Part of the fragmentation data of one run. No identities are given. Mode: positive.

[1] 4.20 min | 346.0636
mass	norm. int.
116.990	41
159.000	81
177.054	41
237.023	45
259.055	43
261.039	39
289.034	114
301.035	131
315.046	51
317.028	98
331.040	75
332.053	999
333.061	114

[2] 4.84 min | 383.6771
mass	norm. int.
107.047	76
130.064	23
133.105	39
136.078	40
218.101	23
225.128	27
227.057	26
229.103	41
248.093	24
253.126	25
260.137	25
262.029	48
293.146	29
297.059	28
298.133	52
304.134	66
312.147	45
313.139	53
326.126	28
326.158	54
340.167	25
346.682	24
352.164	25
354.675	54
360.674	116
361.172	52
364.250	46
368.670	168
369.176	78
369.679	98
370.177	50
370.681	32
374.671	377
375.175	124
375.675	52
383.678	999

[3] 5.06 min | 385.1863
mass	norm. int.
93.070	31
95.086	34
127.040	41
137.061	37
165.053	50
177.055	67
190.060	26
231.056	36
257.083	35
282.092	34
285.076	131
297.079	178
298.071	33
299.095	86
310.088	49
313.071	259
314.076	30
325.072	468
326.081	40
327.052	133
327.085	60
328.095	289
329.066	46
331.081	295
341.068	123
343.083	166
344.043	27
345.092	52
355.078	122
356.090	319
358.079	41
359.078	999
360.078	73
372.104	31
373.094	860
374.100	430

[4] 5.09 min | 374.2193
mass	norm. int.
145.030	37
148.053	21
150.031	146
163.075	49
168.042	31
177.054	37
178.026	51
191.070	243
192.079	28
196.037	270
199.024	27
211.061	999
212.063	98
214.049	23

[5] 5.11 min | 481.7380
mass	norm. int.
121.099	23
150.089	24
177.057	54
280.142	24
290.119	38
304.121	27
305.121	57
347.655	24
354.657	39
355.163	29
360.154	26
360.660	24
366.163	29
367.686	40
381.681	31
382.174	26
396.186	34
396.695	36
402.198	38
410.205	39
411.194	93
425.195	29
452.737	34
453.238	36
457.722	23
458.738	75
459.236	51
459.735	36
466.736	136
467.235	80
467.740	121
468.241	76
472.732	285
473.235	192
473.735	89
481.738	999

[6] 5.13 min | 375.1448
mass	norm. int.
117.034	24
145.029	90
147.047	20
149.064	31
150.032	103
163.075	60
164.084	29
168.041	81
177.057	110
178.026	100
179.030	23
181.015	24
184.061	20
191.070	245
196.038	280
197.042	37
199.022	33
211.061	999
212.065	95
214.049	40
215.025	26
375.146	60

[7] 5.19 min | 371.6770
mass	norm. int.
120.082	86
145.028	89
177.055	120
187.080	76
230.119	229
235.112	72
244.107	87
249.128	75
257.110	143
262.123	115
270.114	125
278.131	81
279.127	101
282.171	80
285.141	287
298.151	125
299.141	152
301.136	76
305.137	105
314.078	86
314.156	84
326.661	227
327.164	166
327.651	999
328.152	288
335.667	203
336.164	77
340.658	699
341.163	220
349.662	835
350.165	374
353.661	112
360.083	93
362.673	328
363.174	156
371.678	806

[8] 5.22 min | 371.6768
mass	norm. int.
177.056	30
315.086	42
329.101	48
343.082	999
344.087	206
345.092	21
357.097	83
358.107	156
359.108	33

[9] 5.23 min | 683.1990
mass	norm. int.
131.051	51
145.027	151
147.042	54
177.054	999
178.059	113
282.150	40
309.172	28
345.099	549
346.100	170
375.105	62
395.114	53
484.142	29
513.117	32
622.018	57
681.276	25

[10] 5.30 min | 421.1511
mass	norm. int.
105.034	21
151.076	115
152.081	22
165.056	23
211.027	32
241.071	135
329.098	57
343.083	33
344.121	32
345.100	43
355.085	32
359.113	23
360.121	26
361.097	21
371.075	98
374.068	44
389.087	999
390.090	183
391.091	27
403.101	59
404.111	138
405.113	56
419.135	260

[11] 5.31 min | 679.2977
mass	norm. int.
95.049	30
131.050	31
147.044	63
161.060	89
175.077	42
177.056	239
178.060	31
205.049	47
241.162	36
268.134	32
305.161	28
327.187	34
337.170	33
345.099	99
348.077	28
351.166	35
360.083	42
365.204	30
375.038	44
375.108	999
376.110	163
377.203	41
379.192	29
393.208	29
395.110	99
395.227	50
397.198	49
398.198	32
411.104	71
411.214	33
415.209	130
416.216	70
439.212	58
440.209	51
457.221	59
517.229	28

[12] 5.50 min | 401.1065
mass	norm. int.
285.043	47
308.042	115
343.085	91
357.064	148
363.075	63
370.043	229
371.061	999
372.060	118
373.091	76
379.070	106
380.066	278
385.101	60
386.085	143
395.093	46

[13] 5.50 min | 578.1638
mass	norm. int.
357.099	65
362.059	46
369.789	22
370.071	56
371.062	690
372.063	90
373.064	20
373.130	64
377.083	75
379.076	295
380.067	159
385.093	42
386.085	999
387.087	144
388.084	25
394.097	233
395.091	260
396.090	33
401.107	214
402.112	32
410.112	113
563.140	87
563.639	41
564.142	39
570.652	25
571.155	34
578.164	286

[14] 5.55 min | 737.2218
mass	norm. int.
335.054	27
365.101	999
366.106	192
367.107	27
380.088	23
383.111	21
395.111	426
396.117	91
397.125	64

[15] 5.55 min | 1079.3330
mass	norm. int.
365.100	999
366.105	195
367.106	27
395.111	190
396.114	45

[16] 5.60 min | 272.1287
mass	norm. int.
98.061	53
115.053	350
116.056	58
135.044	465
143.049	355
144.055	103
159.045	110
171.046	214
173.060	75
201.056	950
202.058	151
214.048	54
219.019	49
229.073	182
257.070	999
258.071	174

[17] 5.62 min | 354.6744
mass	norm. int.
145.024	27
172.069	26
177.057	36
197.078	35
202.065	25
210.150	32
211.087	39
228.093	95
230.123	25
237.097	33
241.103	44
241.127	26
242.125	26
262.110	26
267.144	53
275.140	36
281.140	30
283.135	28
284.133	197
286.140	26
289.124	27
292.150	101
298.133	52
305.159	116
306.147	58
312.163	46
312.665	30
332.166	98
340.678	233
341.175	64
354.674	999

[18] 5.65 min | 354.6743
mass	norm. int.
120.082	60
163.064	24
177.061	23
186.067	26
188.070	47
193.065	40
200.097	30
202.068	48
205.093	47
214.099	38
220.106	27
221.105	23
228.097	60
241.102	46
242.086	33
248.140	31
250.107	33
275.135	31
276.149	45
284.135	208
289.131	31
292.149	115
298.129	35
305.159	135
306.147	24
312.169	24
332.164	77
332.667	55
340.677	187
341.180	95
341.675	28
345.672	38
346.169	35
354.674	999

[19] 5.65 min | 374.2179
mass	norm. int.
124.073	59
126.054	65
154.160	416
172.168	62
182.051	68
211.060	105
226.183	86
228.086	68
236.160	58
237.174	68
238.142	137
252.159	73
297.075	65
300.179	62
310.198	96
311.090	84
312.101	255
312.181	999
313.078	70
313.106	145
313.185	174
315.083	114
327.088	102
329.103	178
338.198	516
339.086	61
339.192	57
340.096	97
341.101	68
343.083	908
344.090	197
345.088	59
356.210	128
357.095	195
358.101	112
374.218	208

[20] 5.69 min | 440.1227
mass	norm. int.
135.042	29
165.049	32
329.057	44
330.069	36
344.054	37
358.056	73
359.114	87
366.067	46
371.070	62
372.042	35
378.055	34
380.069	101
386.077	35
387.074	381
392.072	34
393.071	41
395.082	41
396.080	61
400.080	37
401.071	999
402.076	80
403.138	33
407.100	30
409.085	425
410.078	383
416.094	364
417.095	36
424.108	63
425.103	235
426.115	33
440.119	32

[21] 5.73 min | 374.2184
mass	norm. int.
135.044	28
297.076	240
298.079	47
300.063	33
312.100	200
312.182	53
313.101	24
314.078	46
315.086	92
317.066	42
325.073	30
328.058	31
329.102	35
338.195	43
340.097	70
341.100	23
342.076	26
343.082	999
344.085	203
345.085	39
356.208	26
357.098	59
358.104	123
359.079	28
359.105	26
360.088	22
374.219	37

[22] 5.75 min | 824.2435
mass	norm. int.
395.075	72
410.098	100
416.095	32
425.122	999
426.125	165
427.128	20
608.155	27
623.178	89
623.681	67
624.182	34

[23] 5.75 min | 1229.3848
mass	norm. int.
425.122	999
426.126	224
427.129	40
623.179	102
623.680	70
624.181	32

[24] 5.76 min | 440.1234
mass	norm. int.
320.039	32
329.045	55
339.066	21
372.052	30
386.053	23
387.072	23
392.072	39
393.074	26
394.062	24
401.072	999
402.075	83
407.090	38
409.086	54
410.077	97
416.096	102

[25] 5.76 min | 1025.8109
mass	norm. int.
416.095	48
424.110	56
425.121	67
431.119	67
440.123	45
608.155	87
608.657	51
615.667	72
616.168	45
623.178	999
623.680	622
624.181	271
624.683	95
625.180	45

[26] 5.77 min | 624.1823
mass	norm. int.
387.108	43
392.069	61
393.072	23
400.080	47
401.071	895
402.073	88
403.075	24
407.090	118
408.096	24
409.085	279
410.078	92
415.105	21
416.096	563
417.099	72
424.110	146
425.102	95
431.120	55
440.121	47
475.996	24
477.991	46
540.007	105
558.017	41
593.130	85
593.635	46
600.642	24
608.155	197
608.657	111
609.155	50
615.667	62
616.172	26
622.029	999
624.182	57

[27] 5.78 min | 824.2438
mass	norm. int.
395.075	80
410.098	117
416.095	21
425.122	999
426.126	160
623.179	35
623.680	28

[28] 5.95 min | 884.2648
mass	norm. int.
425.086	49
440.109	99
446.106	39
454.120	28
455.133	999
456.136	160
470.135	29
653.171	61
653.672	41
654.174	20
660.683	58
661.185	41
668.195	296
668.696	218
669.197	105
669.699	34

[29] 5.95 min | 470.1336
mass	norm. int.
344.050	29
374.061	25
388.066	37
394.064	31
402.061	106
403.101	22
408.071	37
410.074	55
411.072	40
416.061	61
417.083	75
422.080	57
423.085	41
424.071	58
425.064	49
431.083	999
431.328	23
432.087	81
433.079	40
437.098	32
439.097	203
440.087	927
441.088	64
446.105	180
448.100	30
455.109	154
463.119	21

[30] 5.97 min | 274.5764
mass	norm. int.
165.055	72
167.014	48
176.022	45
182.023	46
183.030	64
190.003	47
191.027	70
193.016	44
196.023	113
197.025	61
202.023	45
204.017	45
205.001	48
205.025	86
206.011	53
210.019	100
211.027	162
214.030	54
218.018	75
219.024	307
221.026	56
224.015	73
225.023	309
226.027	123
227.038	102
228.026	78
230.037	43
233.021	418
234.030	269
239.040	164
240.031	53
241.037	105
242.027	70
248.045	999
257.050	434

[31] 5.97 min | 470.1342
mass	norm. int.
344.045	48
387.048	34
388.062	62
402.061	91
403.099	30
408.063	42
410.080	59
416.053	73
417.082	71
422.077	58
424.077	72
425.061	46
431.083	999
431.309	37
431.825	30
432.086	176
433.074	35
437.092	40
439.092	172
440.088	903
441.093	128
446.107	191
448.101	35
450.112	38
455.112	97

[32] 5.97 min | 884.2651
mass	norm. int.
425.086	51
440.109	106
455.132	999
456.136	154
457.138	21

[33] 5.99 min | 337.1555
mass	norm. int.
91.055	45
120.083	33
131.047	26
202.094	20
210.087	19
211.095	19
230.117	37
237.103	17
244.110	17
251.078	18
252.095	25
256.103	64
257.104	18
258.102	47
265.109	40
266.112	22
270.101	16
280.104	17
290.128	23
292.101	117
300.133	24
315.141	18
323.653	19
337.155	999

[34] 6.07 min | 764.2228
mass	norm. int.
365.064	91
380.088	136
386.085	55
394.099	30
395.111	999
396.115	158
401.108	26
563.140	37
563.642	23
578.163	82
578.665	63
579.166	26

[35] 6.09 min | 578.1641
mass	norm. int.
150.087	54
201.054	103
286.145	625
287.150	125
296.166	177
362.053	74
365.065	83
370.065	60
370.299	54
371.062	999
372.062	95
377.089	84
379.076	378
380.066	166
386.085	484
387.086	75
388.092	59
394.095	58
395.101	92
401.107	77
548.118	68
563.143	99
564.132	67

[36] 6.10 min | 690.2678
mass	norm. int.
318.147	46
365.064	149
366.069	31
380.088	161
381.092	37
395.112	999
396.113	200
397.116	29

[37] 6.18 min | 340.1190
mass	norm. int.
139.004	13
157.014	25
166.050	17
272.055	25
282.080	44
284.056	108
285.068	14
297.101	13
299.094	23
308.094	54
309.092	16
310.073	638
311.076	109
312.082	25
313.074	68
322.106	31
324.091	31
325.096	191
326.098	31
327.085	13
340.119	999

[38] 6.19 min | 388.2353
mass	norm. int.
285.074	88
297.077	100
298.083	63
313.071	479
314.064	81
316.053	60
325.074	170
326.074	75
327.051	108
328.096	157
331.082	999
332.086	215
341.063	255
343.082	114
344.091	67
345.098	81
355.083	75
356.089	728
357.092	125
359.076	681
360.084	135
373.092	555
374.101	571

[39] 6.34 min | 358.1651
mass	norm. int.
97.029	117
98.975	102
116.985	66
118.029	62
131.001	330
134.996	97
147.034	132
149.012	326
156.036	999
158.996	249
167.022	267
170.998	118
177.009	258
189.008	127
191.024	146
203.023	109
207.020	78
217.039	85
219.019	83
227.021	63
228.061	232
237.029	112
237.062	146
251.045	61
261.029	73
277.136	256
279.038	101
293.057	255
298.083	82
301.075	110
311.066	359
317.180	247
326.079	133
335.190	280
336.193	63
358.164	145

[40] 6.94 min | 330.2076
mass	norm. int.
98.060	78
131.050	45
135.043	999
136.048	92
140.105	46
149.060	76
189.057	32
208.168	75
330.208	190

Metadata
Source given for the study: food metagenome
Instrument: maXis
Extract: ethanol
Method: dilution 1x
Data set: GFOP - Food - Plate16 fruit/veg
Keywords: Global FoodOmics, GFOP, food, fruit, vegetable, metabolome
